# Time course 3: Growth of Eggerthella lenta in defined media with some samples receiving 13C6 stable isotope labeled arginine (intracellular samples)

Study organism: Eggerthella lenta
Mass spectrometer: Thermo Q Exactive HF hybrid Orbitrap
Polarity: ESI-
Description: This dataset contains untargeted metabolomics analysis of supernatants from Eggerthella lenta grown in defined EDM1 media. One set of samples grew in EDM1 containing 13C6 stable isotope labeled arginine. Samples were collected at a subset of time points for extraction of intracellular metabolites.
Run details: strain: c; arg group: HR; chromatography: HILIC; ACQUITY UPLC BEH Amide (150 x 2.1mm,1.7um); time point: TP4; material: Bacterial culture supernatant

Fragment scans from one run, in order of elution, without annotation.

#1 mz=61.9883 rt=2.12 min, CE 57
peak_mz	61.988
INTENSITY	100

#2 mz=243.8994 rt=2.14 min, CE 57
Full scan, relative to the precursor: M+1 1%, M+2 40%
peak_mz	61.988	89.926	103.920	151.913	197.907	215.920	243.899
INTENSITY	100	2	5	2	17	3	35

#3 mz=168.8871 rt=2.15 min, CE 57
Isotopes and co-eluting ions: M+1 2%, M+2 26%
peak_mz	61.988	122.894
INTENSITY	19	100

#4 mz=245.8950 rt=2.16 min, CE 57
peak_mz	61.988	153.909	199.902	245.895
INTENSITY	100	2	15	34

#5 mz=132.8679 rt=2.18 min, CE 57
peak_mz	79.197	132.868
INTENSITY	1	100

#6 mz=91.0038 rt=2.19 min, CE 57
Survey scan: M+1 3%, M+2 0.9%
peak_mz	58.216	63.655	71.266	84.961
INTENSITY	85	100	88	82

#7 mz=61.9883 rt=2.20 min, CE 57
peak_mz	61.988
INTENSITY	100

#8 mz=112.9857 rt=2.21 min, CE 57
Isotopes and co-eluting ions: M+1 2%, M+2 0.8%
peak_mz	68.996	112.986
INTENSITY	100	5

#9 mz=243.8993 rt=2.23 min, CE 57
peak_mz	61.988	89.926	103.920	151.914	197.906	243.900
INTENSITY	100	3	4	3	14	31

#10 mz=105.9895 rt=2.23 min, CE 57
peak_mz	59.996	93.071	96.650	105.989
INTENSITY	100	3	4	15

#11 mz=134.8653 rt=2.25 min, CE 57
peak_mz	99.037	116.902	134.865
INTENSITY	1	1	100

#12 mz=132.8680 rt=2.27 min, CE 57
peak_mz	51.471	68.747	68.995	132.868
INTENSITY	1	1	1	100

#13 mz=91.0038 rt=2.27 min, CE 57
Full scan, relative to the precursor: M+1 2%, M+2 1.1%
peak_mz	57.824	62.440	73.703	80.766
INTENSITY	82	100	92	80

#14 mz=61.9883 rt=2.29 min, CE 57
peak_mz	61.988
INTENSITY	100

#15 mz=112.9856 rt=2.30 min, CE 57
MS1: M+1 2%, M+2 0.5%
peak_mz	68.996	112.985
INTENSITY	100	4

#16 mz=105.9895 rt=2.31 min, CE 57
peak_mz	57.630	59.996	60.541	86.928	105.990
INTENSITY	3	100	3	3	12

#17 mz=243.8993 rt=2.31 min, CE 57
peak_mz	61.988	103.920	151.914	197.907	215.920	243.900
INTENSITY	100	4	3	12	2	29

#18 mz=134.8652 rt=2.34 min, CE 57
peak_mz	70.907	72.881	134.865
INTENSITY	1	1	100

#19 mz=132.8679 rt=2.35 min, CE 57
peak_mz	53.420	56.176	58.520	74.385	84.374	102.188	132.868
INTENSITY	1	1	1	1	1	1	100

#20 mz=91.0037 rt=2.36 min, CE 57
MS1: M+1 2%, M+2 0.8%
peak_mz	54.845	56.331	62.638
INTENSITY	100	87	97

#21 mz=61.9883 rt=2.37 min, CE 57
peak_mz	61.988
INTENSITY	100

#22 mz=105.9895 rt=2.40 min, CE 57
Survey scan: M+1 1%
peak_mz	58.940	59.996	73.988	105.989
INTENSITY	3	100	3	14

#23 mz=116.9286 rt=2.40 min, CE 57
peak_mz	73.030	82.113	99.009	99.926	116.929
INTENSITY	65	2	6	66	100

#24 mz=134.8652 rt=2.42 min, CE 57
peak_mz	61.803	71.118	75.795	83.091	128.470	134.865
INTENSITY	1	1	1	1	1	100

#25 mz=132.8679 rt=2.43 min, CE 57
peak_mz	70.981	96.054	132.868
INTENSITY	1	1	100

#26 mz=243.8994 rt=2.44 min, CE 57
peak_mz	61.988	89.926	103.920	197.907	215.920	243.900
INTENSITY	100	3	3	16	3	35

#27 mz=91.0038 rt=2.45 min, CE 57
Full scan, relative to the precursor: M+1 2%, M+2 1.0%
peak_mz	52.562	56.094	71.685	73.639
INTENSITY	74	100	98	87

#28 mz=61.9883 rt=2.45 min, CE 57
peak_mz	61.988
INTENSITY	100

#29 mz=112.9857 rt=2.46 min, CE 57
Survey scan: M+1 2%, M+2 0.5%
peak_mz	68.996	112.986
INTENSITY	100	4

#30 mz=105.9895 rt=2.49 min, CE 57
peak_mz	59.996	81.515	83.043	91.550	105.989
INTENSITY	100	4	3	4	12

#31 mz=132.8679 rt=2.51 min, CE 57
peak_mz	54.406	76.618	116.159	132.868
INTENSITY	1	1	1	100

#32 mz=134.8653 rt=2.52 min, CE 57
peak_mz	79.031	104.468	112.484	134.865
INTENSITY	1	1	1	100

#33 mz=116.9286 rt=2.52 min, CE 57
peak_mz	73.030	99.009	99.926	100.926	116.929
INTENSITY	81	10	71	4	100

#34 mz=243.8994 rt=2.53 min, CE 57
peak_mz	61.988	103.920	151.914	197.906	215.921	243.900
INTENSITY	100	3	3	18	2	41

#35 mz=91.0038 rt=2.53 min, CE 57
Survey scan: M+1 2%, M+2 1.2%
peak_mz	68.783
INTENSITY	100

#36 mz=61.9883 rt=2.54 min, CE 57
peak_mz	61.988
INTENSITY	100

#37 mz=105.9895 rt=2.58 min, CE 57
peak_mz	50.297	52.638	57.313	59.996	68.148	73.713	73.882	105.989
INTENSITY	5	3	4	100	4	3	4	12

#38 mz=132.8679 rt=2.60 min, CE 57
peak_mz	60.514	74.111	82.170	132.868
INTENSITY	1	1	1	100

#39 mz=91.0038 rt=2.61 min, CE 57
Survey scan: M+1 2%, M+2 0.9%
peak_mz	61.546	83.531
INTENSITY	85	100

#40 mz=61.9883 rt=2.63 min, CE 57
peak_mz	61.988
INTENSITY	100

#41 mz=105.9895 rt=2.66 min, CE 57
peak_mz	56.054	59.996	83.983	105.990
INTENSITY	3	100	4	16

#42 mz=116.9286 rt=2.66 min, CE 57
peak_mz	73.030	99.009	99.926	100.926	116.929
INTENSITY	75	6	68	3	100

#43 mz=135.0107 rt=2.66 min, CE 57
peak_mz	56.328
INTENSITY	100

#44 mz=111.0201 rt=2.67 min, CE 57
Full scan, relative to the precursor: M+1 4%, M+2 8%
peak_mz	51.872	83.990	85.066	88.711	111.020
INTENSITY	19	18	15	17	100

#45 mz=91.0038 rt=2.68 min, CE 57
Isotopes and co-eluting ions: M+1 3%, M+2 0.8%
peak_mz	68.894	81.694
INTENSITY	96	100

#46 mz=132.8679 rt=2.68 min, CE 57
peak_mz	56.375	66.748	132.868
INTENSITY	1	1	100

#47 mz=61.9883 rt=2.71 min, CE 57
peak_mz	61.988
INTENSITY	100

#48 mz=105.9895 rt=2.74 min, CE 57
peak_mz	50.534	57.514	59.996	70.745	105.989
INTENSITY	3	3	100	4	12

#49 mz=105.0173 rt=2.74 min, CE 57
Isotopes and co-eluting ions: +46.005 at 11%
peak_mz	54.161	59.996	63.525	86.250	93.048	101.384
INTENSITY	6	100	6	7	6	6

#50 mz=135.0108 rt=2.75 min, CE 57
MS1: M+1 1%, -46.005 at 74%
peak_mz	80.955	81.202	114.262
INTENSITY	91	97	100

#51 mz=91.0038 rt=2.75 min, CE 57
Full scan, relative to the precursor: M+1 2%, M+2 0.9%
peak_mz	52.518	62.420	79.658	82.482	89.364
INTENSITY	99	97	100	92	95

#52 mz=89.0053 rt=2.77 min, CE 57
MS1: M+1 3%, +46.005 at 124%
peak_mz	60.673	78.925
INTENSITY	100	99

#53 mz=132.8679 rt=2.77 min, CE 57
peak_mz	65.072	69.923	123.139	132.868
INTENSITY	1	1	2	100

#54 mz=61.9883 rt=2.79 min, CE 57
peak_mz	61.988
INTENSITY	100

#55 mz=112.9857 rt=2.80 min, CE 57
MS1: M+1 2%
peak_mz	68.996	112.985
INTENSITY	100	4

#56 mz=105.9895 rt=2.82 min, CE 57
peak_mz	59.996	105.989
INTENSITY	100	12

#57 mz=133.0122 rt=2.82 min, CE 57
peak_mz	53.309	62.725	104.911	123.709
INTENSITY	78	93	84	100

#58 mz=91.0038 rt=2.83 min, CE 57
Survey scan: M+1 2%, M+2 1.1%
peak_mz	50.980	51.047	55.013	56.952	58.055	60.013	69.894	71.074	76.893	78.944	82.041	82.075
INTENSITY	83	80	92	76	77	100	76	96	93	88	79	94

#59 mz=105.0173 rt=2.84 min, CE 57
peak_mz	59.996	64.029
INTENSITY	100	7

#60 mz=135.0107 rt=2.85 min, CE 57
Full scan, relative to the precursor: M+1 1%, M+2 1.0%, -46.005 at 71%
peak_mz	68.753	132.368
INTENSITY	100	78

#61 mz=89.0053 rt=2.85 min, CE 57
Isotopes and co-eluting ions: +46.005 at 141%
peak_mz	66.166	85.227
INTENSITY	79	100

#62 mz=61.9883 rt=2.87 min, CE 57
peak_mz	61.988
INTENSITY	100

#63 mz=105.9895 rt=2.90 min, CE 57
peak_mz	50.620	54.094	59.996	61.060	90.133	105.989
INTENSITY	3	4	100	3	4	14

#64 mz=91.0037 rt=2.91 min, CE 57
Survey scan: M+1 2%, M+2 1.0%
peak_mz	50.913	57.091	58.655
INTENSITY	94	100	94

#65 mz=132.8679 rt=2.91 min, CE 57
peak_mz	60.886	65.970	79.033	103.965	132.868
INTENSITY	2	1	1	2	100

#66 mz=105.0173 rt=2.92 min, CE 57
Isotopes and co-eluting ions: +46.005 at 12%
peak_mz	59.996
INTENSITY	100

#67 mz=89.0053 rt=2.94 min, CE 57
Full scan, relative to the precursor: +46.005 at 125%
peak_mz	52.151	59.333
INTENSITY	100	88

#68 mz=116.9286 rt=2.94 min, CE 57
peak_mz	73.030	99.009	99.926	116.928
INTENSITY	73	7	84	100

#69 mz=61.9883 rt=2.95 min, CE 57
peak_mz	61.988
INTENSITY	100

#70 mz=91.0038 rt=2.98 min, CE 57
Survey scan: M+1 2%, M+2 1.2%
peak_mz	51.163	56.161	57.897	59.290	59.777	62.120	78.390
INTENSITY	79	63	100	70	67	69	76

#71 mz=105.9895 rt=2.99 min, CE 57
peak_mz	59.996	78.784	84.951	102.495	105.989
INTENSITY	100	4	4	3	13

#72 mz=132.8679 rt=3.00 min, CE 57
peak_mz	56.457	56.798	59.321	78.748	82.851	84.697	89.828	100.237	105.178	131.162	132.868
INTENSITY	2	1	1	2	1	1	2	1	1	2	100

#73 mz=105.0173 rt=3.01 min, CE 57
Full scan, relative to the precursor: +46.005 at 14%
peak_mz	52.636	59.996	62.558	64.465	72.421	78.511	82.252
INTENSITY	9	100	9	9	9	9	8

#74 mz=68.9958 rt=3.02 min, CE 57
peak_mz	55.074	56.698	68.996
INTENSITY	3	3	100

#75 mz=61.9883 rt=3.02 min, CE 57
peak_mz	61.988
INTENSITY	100

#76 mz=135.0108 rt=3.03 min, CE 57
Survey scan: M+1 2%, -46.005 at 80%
peak_mz	59.441	65.633	72.658	75.790	99.926	101.384
INTENSITY	85	100	80	85	77	96

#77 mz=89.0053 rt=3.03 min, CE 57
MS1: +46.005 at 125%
peak_mz	64.677	67.291	83.636
INTENSITY	100	84	89

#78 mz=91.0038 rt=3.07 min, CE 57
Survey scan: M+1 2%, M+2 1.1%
peak_mz	58.345	59.555	66.205	69.437
INTENSITY	100	84	89	92

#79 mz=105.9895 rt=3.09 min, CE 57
peak_mz	56.272	59.996	105.989
INTENSITY	3	100	12

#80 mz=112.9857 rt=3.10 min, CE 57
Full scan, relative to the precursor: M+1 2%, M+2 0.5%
peak_mz	68.996	112.986
INTENSITY	100	4

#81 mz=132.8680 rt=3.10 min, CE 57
peak_mz	64.257	68.122	72.189	77.743	83.591	119.124	132.868
INTENSITY	1	1	1	1	1	1	100

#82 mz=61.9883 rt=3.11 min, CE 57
peak_mz	61.988
INTENSITY	100

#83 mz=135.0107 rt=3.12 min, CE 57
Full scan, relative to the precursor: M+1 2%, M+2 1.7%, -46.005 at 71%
peak_mz	61.361	68.938	118.429
INTENSITY	92	95	100

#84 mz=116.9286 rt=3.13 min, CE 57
peak_mz	73.030	99.009	99.926	100.926	116.929
INTENSITY	69	9	72	2	100

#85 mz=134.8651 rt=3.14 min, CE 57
peak_mz	74.444	74.695	80.508	134.865
INTENSITY	2	1	1	100

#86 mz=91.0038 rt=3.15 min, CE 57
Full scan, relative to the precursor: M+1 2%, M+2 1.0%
peak_mz	56.505	74.346
INTENSITY	100	97

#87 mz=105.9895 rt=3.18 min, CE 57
peak_mz	59.996	73.635	105.989
INTENSITY	100	3	13

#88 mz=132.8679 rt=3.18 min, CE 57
peak_mz	55.439	95.645	132.868
INTENSITY	2	2	100

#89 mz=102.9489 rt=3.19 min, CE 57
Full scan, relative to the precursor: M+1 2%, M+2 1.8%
peak_mz	87.028	87.926	89.926
INTENSITY	44	100	70

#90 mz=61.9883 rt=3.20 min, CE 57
peak_mz	61.988
INTENSITY	100

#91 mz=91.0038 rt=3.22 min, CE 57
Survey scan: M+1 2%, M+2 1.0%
peak_mz	56.074	58.256	59.635	70.644
INTENSITY	100	86	95	89
